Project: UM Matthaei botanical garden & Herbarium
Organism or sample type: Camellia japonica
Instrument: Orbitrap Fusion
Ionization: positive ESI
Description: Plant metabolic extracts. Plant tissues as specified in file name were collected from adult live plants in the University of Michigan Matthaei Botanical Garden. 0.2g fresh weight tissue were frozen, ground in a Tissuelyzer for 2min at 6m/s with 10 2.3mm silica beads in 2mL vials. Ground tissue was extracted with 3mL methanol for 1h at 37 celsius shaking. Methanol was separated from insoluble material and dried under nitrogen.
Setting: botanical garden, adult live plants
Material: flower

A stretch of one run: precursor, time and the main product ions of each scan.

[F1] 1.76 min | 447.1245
(54.949 6)
(106.951 28)
(122.925 14)
(124.922 17)
(174.937 14)
(225.756 7)
(235.056 64)
(242.925 19)
(251.030 100)

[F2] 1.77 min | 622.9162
(213.126 3)
(235.056 100)
(251.030 84)
(303.045 5)
(319.017 11)
(319.779 3)
(387.004 10)
(402.977 3)

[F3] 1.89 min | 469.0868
(231.019 8)
(249.028 15)
(267.038 10)
(277.023 27)
(285.049 6)
(295.033 70)
(387.062 11)
(405.069 100)
(423.081 65)
(441.091 29)

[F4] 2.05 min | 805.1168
(117.063 2)
(277.034 100)
(278.009 6)
(278.037 83)
(278.233 3)
(279.039 46)
(280.041 20)
(282.162 3)
(303.013 31)
(304.017 31)
(305.018 16)
(306.021 10)
(323.033 3)
(745.625 5)

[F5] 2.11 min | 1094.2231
(104.142 2)
(109.029 4)
(113.060 14)
(137.086 3)
(167.107 3)
(215.180 3)
(277.034 100)
(277.065 5)
(303.013 38)
(321.026 4)
(354.337 3)
(465.064 6)
(627.028 3)
(745.648 3)
(786.900 3)

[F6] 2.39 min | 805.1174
(259.024 7)
(277.034 100)
(278.037 83)
(279.039 62)
(280.043 17)
(303.014 35)
(304.016 30)
(305.017 20)
(306.021 9)
(429.747 4)
(629.626 5)
(678.988 5)

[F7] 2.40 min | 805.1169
(196.054 3)
(260.029 3)
(268.294 4)
(277.034 100)
(278.037 71)
(279.039 46)
(280.042 21)
(286.316 3)
(296.129 3)
(303.013 30)
(304.016 27)
(305.020 14)
(306.022 8)
(321.022 4)
(394.992 6)
(418.991 4)
(552.069 4)
(708.250 4)
(784.600 4)

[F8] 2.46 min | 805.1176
(159.818 3)
(231.972 4)
(259.025 6)
(277.034 100)
(278.037 83)
(279.039 53)
(280.041 20)
(303.014 39)
(304.017 31)
(305.018 26)
(306.022 8)
(418.992 6)
(468.961 5)
(507.989 5)
(745.681 6)

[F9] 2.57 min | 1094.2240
(113.060 10)
(127.039 2)
(277.034 100)
(303.013 34)
(321.024 5)
(447.056 2)
(465.065 7)

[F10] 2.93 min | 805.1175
(153.018 3)
(277.034 100)
(278.037 72)
(278.065 6)
(279.039 44)
(280.043 15)
(303.013 32)
(304.016 27)
(305.019 17)
(379.677 4)

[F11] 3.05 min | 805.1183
(127.039 3)
(259.024 3)
(260.027 3)
(277.034 100)
(278.037 75)
(279.039 47)
(280.042 19)
(303.013 42)
(304.016 27)
(305.018 15)
(306.021 8)
(321.023 2)
(394.993 5)
(395.995 3)
(418.992 6)
(437.000 4)
(466.070 4)
(468.081 2)
(678.984 4)
(679.991 3)
(680.987 2)

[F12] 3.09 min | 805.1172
(153.017 3)
(259.023 5)
(260.027 3)
(277.034 100)
(278.037 82)
(279.039 48)
(280.042 15)
(303.013 39)
(303.044 4)
(304.017 29)
(305.018 18)
(306.021 9)
(321.022 4)
(322.025 2)
(323.027 4)
(351.971 2)
(394.992 6)
(418.990 3)
(465.063 3)
(466.072 4)
(467.068 3)
(468.072 3)

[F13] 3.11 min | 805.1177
(127.038 2)
(153.017 5)
(200.009 3)
(259.024 4)
(260.028 3)
(277.034 100)
(277.064 5)
(278.037 83)
(279.039 54)
(280.042 16)
(303.013 38)
(304.017 28)
(305.018 20)
(306.022 8)
(321.022 3)
(354.029 3)
(394.992 3)
(436.996 4)
(451.773 3)
(466.075 3)
(469.869 3)
(540.135 3)
(745.710 4)
(749.147 4)
(760.680 3)
(788.077 5)

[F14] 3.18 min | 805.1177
(153.018 5)
(155.196 3)
(277.034 100)
(278.037 71)
(279.039 52)
(280.042 18)
(303.013 33)
(304.017 28)
(305.018 13)
(306.022 4)
(313.169 3)
(322.028 4)
(466.068 4)
(695.662 4)

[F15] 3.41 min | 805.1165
(259.024 3)
(277.034 100)
(278.037 75)
(279.039 48)
(280.042 17)
(303.013 30)
(304.016 23)
(305.019 15)
(306.022 7)
(321.024 2)
(322.029 3)
(394.990 2)
(418.992 2)
(467.073 4)
(788.091 3)

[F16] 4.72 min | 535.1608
(107.890 5)
(137.059 7)
(193.051 6)
(203.069 9)
(204.076 29)
(207.063 8)
(207.100 11)
(232.070 100)
(383.145 14)
(412.926 7)
(535.160 68)

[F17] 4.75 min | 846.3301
(62.061 4)
(149.059 4)
(167.070 90)
(177.054 6)
(181.086 16)
(191.070 2)
(193.086 13)
(198.052 4)
(209.081 33)
(211.096 100)
(212.104 6)
(216.063 13)
(422.194 2)

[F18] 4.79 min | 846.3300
(62.061 4)
(149.059 4)
(167.070 88)
(177.054 5)
(181.086 15)
(193.086 13)
(198.052 4)
(209.081 27)
(211.096 100)
(212.104 6)
(216.063 13)
(422.194 2)

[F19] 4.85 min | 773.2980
(65.091 4)
(83.053 5)
(90.078 5)
(138.873 5)
(169.120 4)
(393.880 5)
(414.164 12)
(415.171 19)
(538.142 7)
(563.224 38)
(593.241 11)
(773.297 100)

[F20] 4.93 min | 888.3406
(62.061 3)
(149.059 4)
(167.070 83)
(177.054 6)
(181.086 16)
(193.086 12)
(198.052 4)
(209.080 26)
(210.088 2)
(211.096 100)
(212.104 6)
(216.063 9)
(422.193 2)

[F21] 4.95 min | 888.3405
(62.061 3)
(98.053 3)
(149.060 3)
(167.070 81)
(168.951 3)
(177.055 4)
(181.086 16)
(188.971 3)
(193.086 12)
(209.081 30)
(211.096 100)
(216.063 6)
(273.251 3)
(656.703 3)
(838.785 4)

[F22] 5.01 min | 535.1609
(167.070 2)
(193.086 8)
(202.060 8)
(211.096 23)
(219.062 2)
(234.086 100)
(235.094 16)
(287.055 6)
(383.147 10)
(413.156 5)
(535.160 52)

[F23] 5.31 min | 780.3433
(73.940 5)
(126.855 6)
(167.070 100)
(173.943 7)
(177.090 7)
(193.086 12)
(211.096 19)
(223.129 6)
(257.953 6)
(361.164 11)
(379.831 6)
(549.884 6)
(747.104 11)

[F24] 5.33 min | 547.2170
(52.068 4)
(121.842 5)
(168.072 5)
(317.332 6)
(328.898 5)
(337.704 11)
(337.742 9)
(366.128 14)
(383.150 6)
(547.215 100)

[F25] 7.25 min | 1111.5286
(100.078 5)
(165.810 5)
(183.791 5)
(365.105 100)
(366.104 9)
(685.181 69)
(686.181 12)
(687.181 9)
(812.839 7)
(1107.146 8)
(1111.523 74)

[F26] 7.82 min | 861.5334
(72.015 3)
(96.859 3)
(182.224 4)
(365.230 11)
(444.277 3)
(519.294 18)
(583.308 10)
(745.716 5)
(814.418 4)
(861.531 100)

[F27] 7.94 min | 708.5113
(99.055 3)
(117.133 4)
(159.092 4)
(191.176 4)
(325.686 5)
(337.808 6)
(439.204 14)
(495.265 93)
(525.353 5)
(551.328 100)
(607.391 87)
(663.452 56)

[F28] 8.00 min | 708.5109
(108.883 3)
(166.938 3)
(204.084 4)
(354.904 4)
(439.203 14)
(495.265 91)
(551.328 100)
(607.391 82)
(663.452 48)

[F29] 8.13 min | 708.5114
(95.970 2)
(160.878 2)
(342.214 2)
(367.071 2)
(439.201 13)
(495.266 89)
(538.172 2)
(551.328 100)
(607.391 94)
(621.619 2)
(663.452 56)

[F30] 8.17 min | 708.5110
(57.071 3)
(242.234 2)
(329.835 2)
(354.712 2)
(439.202 12)
(495.265 85)
(551.327 100)
(607.390 90)
(663.453 59)

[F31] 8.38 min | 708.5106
(151.932 2)
(193.106 3)
(439.202 15)
(472.313 3)
(495.265 94)
(508.014 3)
(551.328 100)
(607.391 84)
(663.343 2)
(663.452 52)
